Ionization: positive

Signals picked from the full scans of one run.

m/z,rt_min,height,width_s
112.022,17.93,7.9e1,3
442.302,17.94,1.8e1,6
165.450,17.95,7.2e1,3
249.400,17.95,4.6e1,4
169.989,17.95,2.7e1,4
156.974,17.96,6.0e1,4
482.791,17.97,2.9e1,6
636.710,17.97,2.5e1,3
128.956,17.98,7.2e1,3
494.799,17.98,2.0e1,3
339.823,17.98,1.4e1,7
338.850,17.99,8.2e1,11
453.775,17.99,2.9e1,4
457.765,17.99,2.7e1,3
112.955,17.99,2.0e1,3
654.666,17.99,1.8e1,4
310.855,17.99,5.7e1,6
425.809,18.00,2.0e1,4
171.998,18.01,9.4e1,8
404.818,18.01,2.0e1,5
585.716,18.01,1.4e1,4
223.914,18.02,5.6e1,5
111.979,18.03,5.3e1,7
225.905,18.03,2.8e1,4
169.982,18.04,3.1e1,3
100.513,18.04,2.2e1,6
173.954,18.04,4.1e1,7
127.970,18.04,1.5e1,5
675.689,18.04,1.4e1,4
603.680,18.05,1.8e1,4
115.977,18.06,1.9e1,2
165.453,18.08,9.8e1,8
142.966,18.08,9.5e1,7
131.976,18.08,2.6e1,4
258.886,18.09,7.7e1,3
455.773,18.09,4.9e1,5
139.973,18.10,7.3e1,6
114.974,18.10,4.8e1,7
238.950,18.10,2.8e1,4
507.744,18.11,2.3e1,7
156.971,18.12,3.9e1,6
140.999,18.12,1.3e1,7
142.969,18.13,7.6e1,12
164.450,18.13,1.0e1,4
126.970,18.14,1.9e1,3
174.452,18.14,1.8e1,6
340.836,18.14,1.1e1,2
210.927,18.17,5.1e1,4
455.782,18.18,3.0e1,4
288.895,18.18,1.2e1,3
308.855,18.19,1.4e1,5
185.004,18.21,2.1e1,4
131.930,18.21,1.1e1,6
310.855,18.22,5.9e1,4
380.811,18.22,7.1e0,2
427.755,18.23,9.1e0,5
127.451,18.24,4.1e0,3
139.029,18.25,1.8e1,5
117.943,18.25,1.3e1,3
372.821,18.26,4.8e0,4
492.760,18.26,6.1e0,6
246.866,18.27,1.8e1,4
176.970,18.28,5.1e0,4
159.972,18.29,5.8e1,3
112.024,18.29,2.1e1,6
115.971,18.30,1.1e1,7
128.954,18.31,3.1e1,5
100.514,18.31,1.7e1,7
144.990,18.31,1.0e1,2
128.958,18.32,4.7e1,5
151.955,18.32,1.4e1,4
101.043,18.32,8.3e0,5
155.963,18.32,6.1e0,4
303.867,18.32,1.8e1,4
328.841,18.32,7.2e0,3
308.858,18.32,6.1e0,4
139.970,18.33,6.9e1,8
107.972,18.33,4.6e0,5
125.956,18.35,6.1e0,3
118.952,18.36,2.0e1,5
144.986,18.36,1.8e1,3
107.946,18.36,6.1e0,3
143.047,18.36,6.0e0,4
287.888,18.37,2.6e1,4
146.945,18.37,2.0e1,6
339.856,18.37,1.7e1,4
299.893,18.37,7.1e0,6
350.863,18.37,6.1e0,5
159.969,18.39,4.4e1,6
414.750,18.39,2.5e1,4
103.965,18.39,7.6e0,4
193.926,18.41,8.2e1,8
336.901,18.41,9.1e0,5
165.070,18.41,7.1e0,3
100.929,18.41,4.1e0,3
112.972,18.42,1.0e1,4
381.825,18.42,3.0e0,5
171.995,18.43,1.3e1,3
139.970,18.43,5.8e1,12
453.780,18.43,1.0e1,5
158.004,18.45,1.8e1,5
163.967,18.45,7.1e0,5
145.942,18.46,4.5e1,4
128.954,18.46,3.4e1,5
154.965,18.47,2.6e1,4
139.028,18.47,2.1e1,4
103.959,18.47,5.1e0,2
223.915,18.48,6.1e0,4
186.958,18.48,5.6e1,3
414.760,18.49,1.6e1,6
107.962,18.50,9.9e0,3
115.959,18.50,9.1e0,4
114.969,18.51,1.5e1,7
163.943,18.52,1.3e1,4
143.964,18.54,6.0e1,17
156.961,18.54,1.3e1,5
451.835,18.54,5.1e0,3
140.968,18.54,1.4e1,7
124.963,18.54,5.1e0,5
128.962,18.55,3.9e1,5
102.024,18.55,9.0e0,4
408.804,18.56,1.2e1,3
136.953,18.56,6.1e0,4
151.977,18.56,5.8e0,5
128.037,18.56,3.0e0,4
100.932,18.57,8.1e0,8
111.029,18.58,2.4e1,5
129.044,18.58,1.1e1,6
118.948,18.59,5.9e1,10
107.957,18.59,1.6e1,5
163.949,18.59,1.6e1,4
101.045,18.59,7.1e0,5
182.988,18.61,7.5e1,9
145.949,18.61,4.1e1,3
238.944,18.62,1.1e1,5
144.992,18.62,7.1e0,7
102.018,18.63,7.1e0,5
113.965,18.64,7.4e1,4
129.040,18.64,7.1e0,3
128.957,18.65,3.5e1,9
114.970,18.65,1.6e1,5
139.968,18.66,4.5e1,4
236.945,18.66,2.1e1,3
156.965,18.67,1.4e1,4
149.950,18.68,1.9e1,3
297.088,18.68,4.1e0,5
113.969,18.74,6.7e1,5
101.049,18.75,9.1e0,3
139.968,18.76,4.0e1,8
106.998,18.76,3.0e0,4
142.963,18.76,4.6e1,5
157.040,18.76,1.5e1,3
404.828,18.76,3.0e0,6
156.967,18.79,1.6e1,4
129.038,18.79,1.1e1,5
385.852,18.81,4.1e0,6
195.955,18.81,4.1e0,3
575.638,18.81,3.0e0,2
400.817,18.81,3.0e0,5
242.866,18.81,3.0e0,5
274.850,18.81,2.0e0,4
129.050,18.82,1.0e1,4
221.057,18.82,5.2e0,4
119.066,18.83,7.2e0,3
128.037,18.83,6.4e0,3
130.024,18.83,6.1e0,3
303.880,18.84,1.5e1,4
259.901,18.84,5.6e0,5
452.795,18.84,2.2e0,3
107.070,18.84,2.0e0,4
207.021,18.85,2.0e0,3
151.964,18.86,7.0e0,5
133.936,18.86,4.1e0,4
143.046,18.86,3.0e0,3
165.080,18.87,2.0e0,4
193.924,18.87,2.9e1,6
185.915,18.90,4.1e0,5
118.947,18.91,6.1e1,4
143.965,18.91,4.7e1,7
263.881,18.91,1.4e1,5
105.960,18.91,3.0e0,4
223.974,18.91,3.0e0,4
330.834,18.91,2.0e0,4
210.924,18.92,1.8e1,6
355.891,18.92,4.1e0,3
142.392,18.92,2.0e0,3
118.943,18.92,7.3e1,4
126.960,18.92,6.1e0,4
114.082,18.92,2.0e0,5
191.929,18.93,8.1e0,2
148.961,18.93,4.1e0,6
130.975,18.94,4.9e1,5
185.005,18.94,1.2e1,3
114.969,18.94,1.0e1,3
111.975,18.94,3.0e0,3
195.926,18.95,6.1e0,4
130.010,18.96,4.1e0,7
267.053,18.97,3.0e0,3
153.071,18.98,2.0e0,4
107.957,18.98,2.7e1,5
